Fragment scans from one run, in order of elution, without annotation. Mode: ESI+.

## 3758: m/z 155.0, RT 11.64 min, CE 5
114.0 89
116.0 42
155.1 100

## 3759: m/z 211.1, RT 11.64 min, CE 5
99.0 37
153.2 19
166.9 23
171.1 52
178.4 23
211.1 100

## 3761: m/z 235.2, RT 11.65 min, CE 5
61.3 61
65.7 35
74.6 38
81.3 59
83.7 32
96.7 100
105.1 81
105.1 36
108.5 90
137.3 61
161.2 32
179.1 69
190.4 41
191.1 58
191.1 44
205.8 41
207.6 32
235.2 32

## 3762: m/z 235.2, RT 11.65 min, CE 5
80.5 34
122.9 34
135.1 37
137.6 53
165.6 55
177.0 43
179.1 43
181.1 40
193.0 45
219.0 68
221.2 55
235.2 100

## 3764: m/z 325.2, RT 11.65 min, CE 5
72.3 71
97.3 29
111.7 35
136.7 37
178.6 30
201.4 25
203.2 30
215.0 26
223.1 26
229.9 28
233.0 31
251.2 26
267.7 31
270.8 25
272.9 52
292.6 46
307.2 28
325.2 100

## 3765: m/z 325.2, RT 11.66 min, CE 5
60.0 45
120.0 52
201.1 29
213.1 40
227.1 65
233.0 45
235.6 24
255.2 52
272.8 24
281.0 24
293.2 39
298.2 26
300.1 27
311.0 39
320.4 100
325.2 66
325.2 27
325.3 34

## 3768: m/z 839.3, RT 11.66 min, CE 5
102.6 78
118.8 35
231.1 48
251.4 43
278.0 63
339.4 35
468.2 48
475.7 47
530.6 38
571.7 35
640.1 44
640.4 37
694.2 37
707.2 37
744.2 43
750.7 38
806.2 91
839.3 100

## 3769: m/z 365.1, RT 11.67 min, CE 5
54.1 24
113.4 27
113.5 22
128.1 48
138.4 20
183.0 22
213.6 16
235.2 20
251.6 48
260.1 27
325.0 22
325.2 16
354.8 52
358.5 36
365.1 100
365.2 17

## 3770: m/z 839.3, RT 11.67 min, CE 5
60.1 11
69.3 14
332.8 11
512.7 23
581.9 19
635.0 16
716.1 21
736.8 20
738.5 20
739.3 22
793.8 14
823.7 10
832.4 11
837.2 17
839.0 11
839.3 37
839.3 100

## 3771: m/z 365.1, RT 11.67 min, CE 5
191.9 21
251.4 44
290.0 18
322.2 14
326.0 21
327.2 18
335.3 18
365.1 14
365.1 100
365.2 27
365.2 17

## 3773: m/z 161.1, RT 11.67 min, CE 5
57.3 20
81.4 19
85.2 39
86.3 64
92.1 23
92.9 14
93.8 18
94.2 18
95.0 19
106.1 15
106.1 23
107.2 14
119.1 15
122.1 15
135.1 20
148.0 15
148.7 17
161.1 100

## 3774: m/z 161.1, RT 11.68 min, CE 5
91.4 26
96.6 21
105.0 66
108.0 17
134.1 23
161.1 100

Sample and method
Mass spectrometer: Waters SYNAPT G2-S
